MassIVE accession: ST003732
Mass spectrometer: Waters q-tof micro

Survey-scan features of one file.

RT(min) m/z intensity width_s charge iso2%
4.73 605.551 7.2e4 3 1 10
4.73 824.616 2.2e4 4 1 15
4.73 865.581 2.0e4 3 1 17
4.74 814.540 2.9e4 2 1 23
4.74 792.555 7.9e5 2 1 23
4.74 651.536 2.3e4 3 1 23
4.74 862.633 3.2e4 7 1 18
4.74 651.534 2.2e4 3 1 24
4.76 704.554 1.2e4 3 - -
4.76 768.557 4.9e4 3 1 -
4.78 756.554 2.4e4 4 1 16
4.78 734.571 2.9e6 3 1 11
4.78 734.846 6.3e4 2 - -
4.78 735.005 2.8e4 2 1 -
4.79 810.601 2.6e5 3 1 -
4.79 184.074 2.8e4 7 - -
4.81 760.866 2.1e5 5 - -
4.81 761.028 1.0e5 5 1 -
4.81 761.106 6.0e4 4 1 -
4.81 762.406 3.5e4 4 - -
4.81 760.588 5.0e6 7 1 17
4.81 762.237 2.2e4 2 - -
4.81 761.397 1.3e4 2 2 -
4.82 663.454 1.2e5 3 1 11
4.82 731.606 3.4e4 3 - -
4.83 770.605 5.6e4 5 1 16
4.83 520.509 1.2e5 2 1 8
4.83 538.519 1.9e4 3 1 8
4.84 786.602 3.1e6 7 1 13
4.84 786.887 6.6e4 3 - -
4.84 787.051 2.7e4 3 1 -
4.85 750.544 8.3e4 3 1 -
4.86 706.575 9.2e4 2 1 11
4.86 782.571 5.9e4 12 1 -
4.86 776.559 1.6e4 4 1 22
4.86 808.584 6.1e4 5 1 -
4.87 794.598 7.5e4 2 1 -
4.87 732.591 1.2e5 4 1 -
4.88 796.616 3.1e4 3 1 18
4.88 758.605 2.4e4 3 1 -
4.88 812.617 5.7e5 6 1 14
4.88 834.598 1.9e4 2 1 -
4.89 726.543 4.5e4 2 1 14
4.90 764.562 2.5e4 2 1 20
4.90 820.598 3.0e4 1 1 -
4.91 824.625 1.5e4 7 - -
4.91 738.544 2.3e4 2 1 -
4.91 816.555 1.2e4 3 1 -
4.92 794.571 3.8e5 3 1 -
4.92 653.550 1.4e4 3 1 13
4.92 772.583 1.6e4 4 - -
4.93 820.620 7.2e4 3 1 -
4.93 692.523 3.5e4 3 1 12
4.93 768.555 1.6e6 3 1 12
4.93 790.549 4.8e4 8 1 -
4.93 768.836 1.7e4 2 - -
4.94 627.535 6.6e4 3 1 12
4.96 718.539 7.3e5 3 1 10
4.96 577.520 5.7e4 3 1 10
4.96 748.585 2.1e5 3 1 12
4.96 822.637 5.4e4 4 1 -
4.97 796.621 3.2e5 3 1 15
4.97 740.521 2.2e4 3 1 15
4.97 744.555 8.0e5 4 1 11
4.97 603.535 4.7e4 4 1 -
4.98 766.538 3.2e4 4 1 -
5.00 776.562 2.4e5 3 1 -
5.00 836.617 7.6e4 3 1 -
5.00 798.542 1.4e4 3 1 -
5.00 792.568 1.3e4 3 1 -
5.01 770.592 1.9e5 3 1 -
5.01 778.575 1.6e5 4 1 13
5.03 752.561 8.6e5 3 1 12
5.03 795.608 3.5e4 3 - -
5.03 733.622 3.1e4 3 1 12
5.03 812.618 7.9e5 3 1 14
5.03 540.536 6.5e4 3 1 8
5.03 611.541 1.6e4 3 1 11
5.04 834.601 2.2e4 5 1 -
5.05 774.603 7.1e5 6 1 13
5.05 718.569 4.5e5 3 1 -
5.05 740.550 1.6e4 3 1 -
5.06 744.569 3.3e5 4 1 -
5.06 748.589 3.7e5 3 1 12
5.06 838.634 2.0e5 4 1 17
5.06 824.620 1.5e4 2 1 -
5.07 800.618 3.1e5 4 1 14
5.07 771.581 3.7e4 3 - -
5.07 726.545 6.4e4 2 1 13
5.07 820.592 2.0e4 3 - -
5.08 796.593 5.5e4 1 - -
5.08 797.586 1.4e4 2 1 -
5.09 756.562 1.7e4 4 1 -
5.10 784.565 1.4e4 3 1 -
5.11 822.637 9.4e4 3 1 18
5.11 768.588 8.9e4 6 1 -
5.12 746.608 2.6e6 5 1 12
5.12 754.575 5.2e4 3 1 -
5.12 746.885 4.8e4 4 - -
5.12 747.046 1.9e4 4 1 -
